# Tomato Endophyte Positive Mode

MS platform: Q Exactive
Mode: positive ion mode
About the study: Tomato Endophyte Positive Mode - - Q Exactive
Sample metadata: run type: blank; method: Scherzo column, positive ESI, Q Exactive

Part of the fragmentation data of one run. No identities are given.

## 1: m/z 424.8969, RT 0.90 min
# m/z,相対強度
90.9768,100
158.9646,2
220.9350,71
288.9219,52

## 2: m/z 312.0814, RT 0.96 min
# m/z,相対強度
150.1280,15
200.1044,16
244.0947,100
290.8119,2

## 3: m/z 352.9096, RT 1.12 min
# m/z,相対強度
97.0287,5
182.9058,4
343.8617,5
352.9093,100

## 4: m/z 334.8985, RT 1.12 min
# m/z,相対強度
158.8088,6
226.8965,6
251.9019,6
262.9189,22
313.8810,28
314.3781,13
314.8778,20
322.8848,100
323.3849,58
323.8842,61
331.8916,8
334.8996,42

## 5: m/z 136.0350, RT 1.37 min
# m/z,相対強度
76.9333,9
78.9973,2
80.0498,1
91.0545,7
94.0655,2
94.9436,6
97.0077,19
99.0034,19
104.0092,1
108.0808,4
111.0235,4
112.9541,2
113.0190,35
117.9598,8
118.0653,3
121.9664,3
122.0194,100
126.9559,2
132.9648,2
136.0354,21

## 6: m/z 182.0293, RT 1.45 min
# m/z,相対強度
80.9453,4
98.9557,1
116.9664,32
122.0599,1
130.9821,34
131.9534,4
136.0756,3
136.1121,1
142.9825,2
144.9615,2
144.9977,24
154.0867,2
154.9818,2
156.9979,10
159.0134,100
164.0708,1
164.1076,2
168.0136,1
175.0085,3
176.9809,6
177.0071,2
182.0294,1

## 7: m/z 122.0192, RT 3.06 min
# m/z,相対強度
78.9973,4
79.0182,1
79.0544,1
80.9306,1
80.9451,3
88.0232,1
94.0650,3
97.0077,35
98.9408,1
99.0034,5
104.0085,2
105.0698,2
116.9663,24
120.0238,2
122.0194,100

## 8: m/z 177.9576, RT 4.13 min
# m/z,相対強度
88.0217,2
90.9478,2
91.0543,33
95.0492,2
111.0443,1
119.0493,67
122.0602,1
135.0317,2
136.9312,4
150.0551,10
154.9419,15
172.9528,100
173.0222,1

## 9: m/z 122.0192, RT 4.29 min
# m/z,相対強度
78.9973,5
79.0546,1
80.9303,1
80.9452,3
94.0652,2
97.0077,35
98.9557,1
99.0033,4
104.0088,2
105.0337,1
105.0701,1
116.9663,27
120.0240,2
122.0194,100

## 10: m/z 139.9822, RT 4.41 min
# m/z,相対強度
74.0968,9
80.9453,10
94.0653,3
96.0811,1
98.9557,4
111.9683,1
112.0761,1
116.9661,100
122.0603,1
134.9769,1
139.9823,39

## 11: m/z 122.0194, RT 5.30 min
# m/z,相対強度
78.9974,5
79.0181,1
79.0547,1
80.9453,3
94.0653,2
97.0078,34
98.9560,1
99.0033,5
103.9560,1
104.0088,2
105.0334,1
105.0699,1
116.9663,28
120.0240,2
122.0195,100

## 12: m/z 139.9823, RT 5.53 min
# m/z,相対強度
74.0967,11
80.9453,10
94.0652,3
98.9557,4
111.9683,1
112.0760,1
114.0890,1
116.9661,100
118.9702,1
122.0602,2
139.9823,38

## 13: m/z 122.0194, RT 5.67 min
# m/z,相対強度
78.9973,4
79.0546,1
80.9306,1
80.9454,2
94.0652,2
97.0078,33
98.9561,1
99.0034,4
104.0087,2
105.0337,1
105.0701,1
116.9664,28
120.0238,2
122.0195,100

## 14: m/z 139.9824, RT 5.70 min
# m/z,相対強度
74.0968,11
80.9453,10
94.0653,3
98.9557,4
111.9685,1
112.0758,1
116.9662,100
122.0602,1
129.9792,1
139.9823,38

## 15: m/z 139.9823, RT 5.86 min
# m/z,相対強度
74.0968,10
80.9453,10
94.0653,4
98.9557,3
111.9685,1
116.9662,100
122.0602,1
134.9770,1
139.9824,36

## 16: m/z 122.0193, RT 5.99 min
# m/z,相対強度
78.9971,4
79.0546,1
80.9306,1
80.9452,3
94.0653,2
97.0078,35
98.9556,1
99.0035,5
104.0089,2
105.0699,1
116.9663,30
120.0238,2
122.0194,100

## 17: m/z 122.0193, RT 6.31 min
# m/z,相対強度
78.9972,4
79.0546,1
80.9453,3
94.0652,2
95.0494,1
97.0078,35
98.9556,1
99.0035,4
104.0087,2
105.0336,1
105.0700,1
116.9663,31
119.0180,1
120.0238,2
122.0194,100

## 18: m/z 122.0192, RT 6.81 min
# m/z,相対強度
78.9973,4
79.0546,1
80.9453,3
94.0652,2
95.0492,1
97.0077,35
98.9408,1
98.9555,1
99.0033,4
104.0089,1
105.0704,1
116.9662,31
120.0237,2
122.0193,100

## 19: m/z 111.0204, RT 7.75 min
# m/z,相対強度
79.0181,4
83.0494,12
83.0605,2
88.0045,100
89.0021,2
93.0701,4
94.0290,3
97.0097,71
98.0073,2
102.9565,2
106.0150,3

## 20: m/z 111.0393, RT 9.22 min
# m/z,相対強度
78.9989,2
79.0181,3
83.0493,2
87.0043,2
88.0044,100
89.0019,3
93.0700,2
97.0097,63
98.0071,2
98.9617,1
100.0108,2
102.9564,2
106.0151,3

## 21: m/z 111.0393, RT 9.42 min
# m/z,相対強度
78.9991,1
79.0182,3
83.0494,1
87.0043,5
88.0044,100
89.0020,3
93.0701,2
97.0097,58
98.0070,2
98.9614,1
100.0115,1
102.9563,1
106.0150,2

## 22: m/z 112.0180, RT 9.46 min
# m/z,相対強度
70.9421,8
71.9406,2
77.0130,1
79.9965,2
88.0044,9
88.9525,6
89.0021,100
97.0097,6
98.0074,68
100.0110,2
104.9519,2
106.9630,2
107.0127,4

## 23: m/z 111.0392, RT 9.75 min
# m/z,相対強度
78.9990,2
79.0181,2
87.0043,7
88.0044,100
89.0020,3
97.0097,57
98.0072,2
98.9615,1
100.0108,1
102.9565,2
106.0150,3

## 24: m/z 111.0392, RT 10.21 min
# m/z,相対強度
78.9990,2
79.0181,2
87.0042,7
88.0044,100
89.0020,3
93.0701,1
97.0097,58
98.0068,1
98.9614,1
100.0106,1
102.9565,2
106.0150,3

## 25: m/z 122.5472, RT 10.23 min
# m/z,相対強度
70.0129,16
74.9756,1
79.0181,100
81.0701,5
85.0180,1
88.0233,45
95.0492,1
95.0856,3
97.0285,1
100.0244,10
118.0350,4

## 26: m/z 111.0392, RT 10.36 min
# m/z,相対強度
78.9990,2
79.0181,2
87.0042,6
88.0044,100
89.0021,3
93.0701,2
97.0097,60
98.0070,2
98.9614,1
100.0117,1
102.9564,1
106.0150,3

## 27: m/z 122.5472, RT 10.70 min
# m/z,相対強度
70.0129,15
74.9756,1
79.0181,100
81.0701,4
85.0180,2
88.0233,41
95.0856,2
97.0285,2
100.0244,8
118.0350,3

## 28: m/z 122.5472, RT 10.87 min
# m/z,相対強度
70.0129,16
74.9756,1
79.0181,100
81.0701,4
85.0182,1
88.0233,42
95.0493,1
95.0856,3
97.0286,1
100.0244,8
118.0351,3

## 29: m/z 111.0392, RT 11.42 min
# m/z,相対強度
78.9990,2
79.0180,2
83.0494,1
87.0042,5
88.0043,100
89.0019,3
93.0700,2
97.0096,59
98.0069,1
98.9613,1
100.0118,1
102.9564,2
106.0149,3

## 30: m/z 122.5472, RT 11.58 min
# m/z,相対強度
70.0129,16
74.9757,1
79.0181,100
81.0701,4
85.0181,1
88.0233,43
95.0491,1
95.0856,3
97.0286,1
100.0245,6
118.0350,2

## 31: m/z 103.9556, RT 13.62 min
# m/z,相対強度
81.0144,1
86.0966,100
87.0441,4
87.0999,13
103.9557,1

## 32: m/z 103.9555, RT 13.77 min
# m/z,相対強度
86.0966,100
87.0440,5
87.0998,13
103.9555,1

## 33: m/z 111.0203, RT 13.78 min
# m/z,相対強度
70.0654,1
72.9373,2
78.9989,2
87.0042,11
88.0043,100
89.0019,3
93.0699,2
97.0096,64
98.0070,2
98.9611,1
99.0137,1
102.9562,2
106.0150,3
111.0204,1

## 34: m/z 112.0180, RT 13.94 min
# m/z,相対強度
70.0655,1
79.9967,2
88.0044,11
89.0021,100
97.0096,7
98.0073,68
100.0115,2
101.0109,2
104.9515,2
107.0125,5
112.0180,1

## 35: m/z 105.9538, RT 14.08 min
# m/z,相対強度
70.0656,71
88.0757,100
100.9487,14

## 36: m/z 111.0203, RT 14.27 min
# m/z,相対強度
78.9992,1
83.0496,1
87.0041,11
88.0043,100
89.0020,3
91.0545,1
93.0701,5
97.0096,78
98.0075,3
99.0133,2
102.9566,1
106.0149,3
111.0206,1

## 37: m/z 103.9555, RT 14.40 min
# m/z,相対強度
86.0967,100
87.0443,27
89.9821,11
91.9262,17

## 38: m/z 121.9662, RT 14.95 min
# m/z,相対強度
70.0130,12
79.0181,100
79.0547,4
88.0233,64

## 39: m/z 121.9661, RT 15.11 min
# m/z,相対強度
70.0129,14
79.0181,100
79.0544,6
88.0233,57

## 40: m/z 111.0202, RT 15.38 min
# m/z,相対強度
70.0655,10
72.9374,3
78.9991,1
87.0042,19
88.0044,100
89.0020,2
90.9478,1
91.9287,1
96.0096,1
97.0096,75
99.0131,3
102.9564,1
106.0147,3
111.0201,1

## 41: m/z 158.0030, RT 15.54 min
# m/z,相対強度
74.9378,2
75.9357,2
78.9973,8
84.0446,1
86.0966,3
93.9460,1
97.0077,71
102.0551,1
106.9920,32
111.9566,1
112.0758,3
112.1121,8
115.9643,2
116.9609,2
120.0236,3
125.0026,100
128.9508,2
130.0082,3
134.9720,4
146.9613,2
148.0186,4

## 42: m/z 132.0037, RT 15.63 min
# m/z,相対強度
72.9374,21
78.9970,3
80.9930,2
86.0966,15
88.0044,49
89.0020,26
90.9033,5
90.9478,13
97.0093,46
98.0073,19
99.0033,54
104.0087,2
106.0150,3
108.9582,6
113.9638,11
115.9642,18
116.9722,4
117.9597,10
118.9675,2
120.0238,2
121.9663,3
122.0193,100

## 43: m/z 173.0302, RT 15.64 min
# m/z,相対強度
72.9374,2
90.9034,8
90.9479,2
97.0077,6
99.0034,25
104.0087,3
107.9508,2
122.0194,100
125.9611,3
131.9301,2
132.0037,18
145.0355,3
148.9773,3
149.9406,13
149.9613,2
149.9794,3
150.0144,96
173.0301,3

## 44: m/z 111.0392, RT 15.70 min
# m/z,相対強度
70.9422,1
78.9990,1
79.0181,6
83.0493,2
87.0042,7
88.0044,100
88.9525,1
89.0019,3
97.0096,62
98.0069,1
98.9612,1
100.0117,1
102.9562,2
106.0149,3

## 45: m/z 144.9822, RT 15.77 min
# m/z,相対強度
71.0495,2
78.9973,2
81.0337,1
85.0286,1
97.0077,17
99.0441,9
100.0757,2
103.9556,2
104.0085,2
120.0237,1
121.9662,21
122.0193,100
127.0390,2
140.0296,1
144.9823,1

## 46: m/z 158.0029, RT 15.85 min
# m/z,相対強度
72.9374,2
75.9357,2
78.9972,8
84.0446,2
86.0964,3
90.9477,2
97.0077,70
106.9920,33
112.0758,4
112.1120,6
116.9608,2
120.0236,2
125.0026,100
125.9611,2
128.9507,5
130.0079,2
134.9715,3
135.9456,3
141.9697,2
146.9613,4
148.0185,3
153.9563,2

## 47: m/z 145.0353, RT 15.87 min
# m/z,相対強度
71.0495,3
78.9973,2
81.0336,1
85.0285,1
97.0077,17
99.0441,15
100.0758,1
103.9556,1
104.0085,2
121.9663,18
122.0193,100
127.0391,3
140.0297,1
145.0354,3

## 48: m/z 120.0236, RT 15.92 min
# m/z,相対強度
78.9309,3
78.9973,12
96.9413,3
97.0077,100
102.0130,6
102.0914,11
114.9711,1
120.0237,91

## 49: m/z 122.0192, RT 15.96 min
# m/z,相対強度
70.0129,5
78.9973,4
79.0181,27
80.9313,3
80.9453,1
88.0233,18
94.0655,1
97.0077,41
97.0287,1
98.9416,2
99.0034,4
104.0086,2
105.0701,1
116.9663,13
120.0238,2
122.0193,100

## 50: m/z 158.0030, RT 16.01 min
# m/z,相対強度
70.0656,2
72.9374,5
78.9973,8
84.0445,3
86.0967,3
88.9684,2
90.9479,4
97.0077,70
98.0602,2
106.9920,30
107.9507,2
112.0757,4
112.1121,7
120.0238,2
125.0026,100
125.9610,5
128.9508,11
134.9720,3
135.9454,5
146.9614,13
148.0184,2
153.9562,5
